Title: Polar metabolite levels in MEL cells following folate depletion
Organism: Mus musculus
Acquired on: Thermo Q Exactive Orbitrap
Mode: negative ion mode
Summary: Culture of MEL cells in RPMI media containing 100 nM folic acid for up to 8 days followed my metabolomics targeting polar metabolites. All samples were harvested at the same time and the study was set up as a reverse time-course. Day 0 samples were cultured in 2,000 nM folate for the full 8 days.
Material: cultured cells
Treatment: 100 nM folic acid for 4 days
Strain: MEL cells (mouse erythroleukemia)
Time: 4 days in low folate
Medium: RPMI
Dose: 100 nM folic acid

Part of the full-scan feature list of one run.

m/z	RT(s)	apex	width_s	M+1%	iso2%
796.587	1192	5.1e4	20	-	-
436.791	1192	5.0e4	31	-	-
134.926	1192	4.6e4	35	-	-
586.679	1192	4.5e4	12	-	-
116.949	1192	4.0e4	26	-	-
140.036	1192	3.6e4	20	-	-
116.974	1192	3.4e4	16	-	-
72.949	1192	3.0e4	29	-	-
574.688	1193	2.5e5	20	-	-
674.648	1193	1.9e5	20	-	-
734.585	1193	1.9e5	16	-	-
400.817	1193	1.6e5	22	-	-
236.852	1193	1.3e5	23	-	-
570.652	1193	1.2e5	22	-	-
772.542	1193	1.2e5	17	-	-
154.909	1193	1.2e5	26	-	-
134.971	1193	1.2e5	32	-	-
174.925	1193	1.1e5	25	-	-
360.863	1193	1.1e5	25	-	-
498.775	1193	9.5e4	22	-	-
736.583	1193	9.3e4	22	-	-
154.921	1193	8.9e4	26	-	-
87.009	1193	8.0e4	83	-	-
874.497	1193	7.8e4	20	-	-
478.727	1193	7.7e4	22	-	-
678.647	1193	7.7e4	12	-	-
836.543	1193	7.5e4	10	-	-
660.670	1193	6.6e4	16	-	-
912.452	1193	6.1e4	19	-	-
198.924	1193	5.8e4	15	-	-
376.812	1193	5.7e4	25	-	-
540.728	1193	5.7e4	17	-	-
156.940	1193	5.6e4	50	-	-
182.911	1193	5.1e4	15	-	-
655.635	1193	3.8e4	25	-	-
262.911	1193	3.5e4	28	-	-
90.936	1193	3.4e4	35	-	-
161.005	1193	3.3e4	29	-	-
738.582	1193	3.2e4	25	-	-
154.967	1193	2.8e4	12	-	-
